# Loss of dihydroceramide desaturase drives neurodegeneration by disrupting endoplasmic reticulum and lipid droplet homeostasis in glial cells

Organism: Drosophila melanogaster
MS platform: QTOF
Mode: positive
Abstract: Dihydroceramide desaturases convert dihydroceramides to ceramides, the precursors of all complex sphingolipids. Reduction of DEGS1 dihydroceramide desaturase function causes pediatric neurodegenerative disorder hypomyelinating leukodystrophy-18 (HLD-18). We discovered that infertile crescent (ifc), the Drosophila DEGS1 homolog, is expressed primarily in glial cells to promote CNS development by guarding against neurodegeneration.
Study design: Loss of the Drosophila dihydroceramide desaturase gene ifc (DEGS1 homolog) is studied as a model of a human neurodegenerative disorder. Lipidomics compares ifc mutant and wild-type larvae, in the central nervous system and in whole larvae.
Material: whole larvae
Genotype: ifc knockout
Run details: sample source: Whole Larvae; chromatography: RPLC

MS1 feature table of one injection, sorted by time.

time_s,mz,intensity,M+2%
194,414.297,1.8e3,-
194,730.149,1.7e3,-
194,482.309,1.5e3,-
194,338.233,1.5e3,-
194,417.299,1.4e3,-
194,337.274,6.2e3,-
194,85.028,6.0e3,-
194,749.435,2.6e3,-
194,752.131,2.2e3,-
194,711.479,1.6e3,-
194,537.318,1.6e3,-
194,928.094,1.3e3,-
195,597.303,7.0e3,-
195,102.055,5.1e3,-
195,579.293,4.5e3,-
195,191.180,3.0e3,-
195,619.285,2.2e3,-
195,121.101,1.3e3,-
195,344.244,3.8e3,-
196,366.225,1.9e3,-
196,445.361,1.5e3,-
197,479.385,1.2e3,-
198,113.071,1.6e3,-
198,411.333,4.6e3,-
198,244.264,1.6e3,-
200,518.325,4.0e3,-
200,341.327,1.6e3,-
201,268.264,6.1e3,-
201,113.081,1.4e3,-
201,329.316,7.0e3,-
202,111.075,1.6e3,-
202,240.229,1.7e3,-
202,426.261,1.6e3,-
202,368.261,1.4e3,-
203,344.316,1.3e3,-
204,453.228,2.3e3,-
204,282.279,1.7e3,-
205,632.790,1.3e3,-
205,566.848,1.2e3,-
206,314.306,6.2e3,-
206,748.823,2.6e3,-
206,786.773,1.4e3,-
206,439.213,1.9e3,-
207,266.244,2.5e3,-
208,490.290,1.9e3,-
209,579.293,3.6e3,-
209,256.264,2.0e3,-
209,597.303,1.9e3,-
210,258.279,5.9e3,-
210,131.962,1.4e3,-
210,346.223,2.3e3,-
210,113.060,2.1e3,-
210,90.935,1.3e3,-
211,456.388,1.7e3,-
211,476.278,1.5e3,-
211,516.309,1.4e3,-
212,455.384,4.7e3,-
213,379.257,3.2e3,-
214,105.954,6.0e3,-
214,339.253,4.5e3,-
214,357.275,4.0e3,-
214,770.803,2.4e3,-
214,85.028,2.1e3,-
214,458.395,1.7e3,-
215,343.259,1.8e3,-
217,924.786,1.6e3,-
218,318.242,1.3e3,-
219,170.118,1.6e3,-
220,446.368,2.4e3,-
220,528.899,1.9e3,-
220,752.515,1.5e3,-
221,84.960,3.7e3,-
221,88.039,4.9e3,-
221,542.184,3.1e3,-
221,417.334,2.0e3,-
221,211.205,2.0e3,-
221,762.111,1.7e3,-
221,580.138,1.3e3,-
222,386.327,7.6e3,-
222,687.479,6.1e3,13
222,127.073,4.5e3,-
222,326.233,4.3e3,-
222,564.168,3.6e3,-
222,740.130,2.8e3,-
222,431.348,2.4e3,-
222,388.208,2.3e3,-
222,399.392,1.6e3,-
222,725.433,1.6e3,-
222,95.085,1.5e3,-
222,402.296,4.7e3,-
222,459.306,2.9e3,-
222,59.060,2.5e3,-
222,116.034,1.8e3,-
223,445.364,8.3e3,-
223,352.935,8.2e3,-
223,726.843,1.7e3,-
223,586.149,1.3e3,-
223,403.309,1.3e3,-
223,445.302,1.3e3,-
223,270.279,1.3e3,-
224,198.953,7.4e3,-
224,311.258,3.1e3,-
224,708.488,2.6e3,-
225,267.172,2.9e3,-
225,946.768,1.5e3,-
226,98.984,3.8e3,-
226,368.292,2.5e3,-
226,340.320,2.3e3,-
226,258.279,1.6e3,-
226,340.231,1.4e3,-
226,354.277,1.3e3,-
227,516.307,3.1e3,-
227,664.463,2.9e3,-
228,418.307,4.7e3,-
228,572.860,3.8e3,-
228,95.060,1.8e3,-
230,374.915,5.1e3,-
230,383.327,2.3e3,-
230,236.902,1.2e3,-
230,318.301,1.9e3,-
232,550.879,4.4e3,-
232,620.436,2.8e3,-
233,444.361,1.3e3,-
234,144.982,2.1e3,-
234,370.260,2.3e3,-
235,576.411,3.6e3,-
236,455.384,1.9e3,-
237,577.414,1.3e3,-
237,417.332,5.1e3,-
237,715.510,3.2e3,-
238,416.313,4.3e3,-
238,578.184,1.6e3,-
238,473.323,5.2e3,-
238,556.202,2.5e3,-
238,482.324,1.5e3,93
238,753.466,1.4e3,-
239,148.061,8.4e3,-
239,411.358,5.1e3,10
239,102.055,3.5e3,-
239,279.159,2.8e3,-
239,754.146,1.6e3,-
239,732.165,1.4e3,-
239,149.024,4.4e3,-
239,510.319,1.6e3,-
239,59.060,1.5e3,-
239,650.221,1.5e3,-
240,474.260,1.8e3,-
240,532.384,4.4e3,-
240,311.258,1.5e3,-
244,341.226,1.2e3,-
244,139.051,1.4e3,-
245,122.054,2.8e3,-
246,488.358,4.5e3,-
246,764.793,1.2e3,-
247,370.260,3.4e3,-
248,395.257,1.8e3,-
249,110.009,3.5e3,-
249,390.883,1.9e3,-
250,444.332,4.6e3,-
251,337.274,1.4e3,-
252,478.293,6.9e3,12
253,111.075,1.6e3,-
253,95.060,1.4e3,-
253,555.293,5.3e3,-
253,369.257,4.3e3,-
254,400.307,3.2e3,-
254,573.303,2.2e3,-
254,595.284,1.5e3,-
255,482.324,4.9e3,-
255,581.309,4.6e3,-
256,339.290,7.1e3,-
256,599.319,5.6e3,10
256,621.301,2.4e3,-
256,498.284,1.3e3,-
257,383.363,1.6e3,-
257,582.312,1.5e3,-
257,355.242,3.1e3,-
258,508.340,1.3e3,-
258,524.299,5.9e3,-
258,356.282,1.8e3,-
259,371.199,3.1e3,-
259,123.090,2.2e3,-
260,397.293,1.5e3,-
260,525.302,1.6e3,-
261,412.342,5.9e3,-
261,417.333,1.5e3,-
262,395.276,5.6e3,-
262,355.284,2.7e3,-
262,373.298,1.7e3,-
262,390.321,2.1e3,-
262,411.251,1.7e3,-
262,474.415,1.4e3,-
262,536.334,1.3e3,-
264,471.379,2.1e3,-
264,443.347,1.3e3,-
265,485.395,7.4e3,10
265,428.312,3.7e3,-
265,457.363,1.5e3,-
265,102.056,1.3e3,-
265,373.302,1.3e3,-
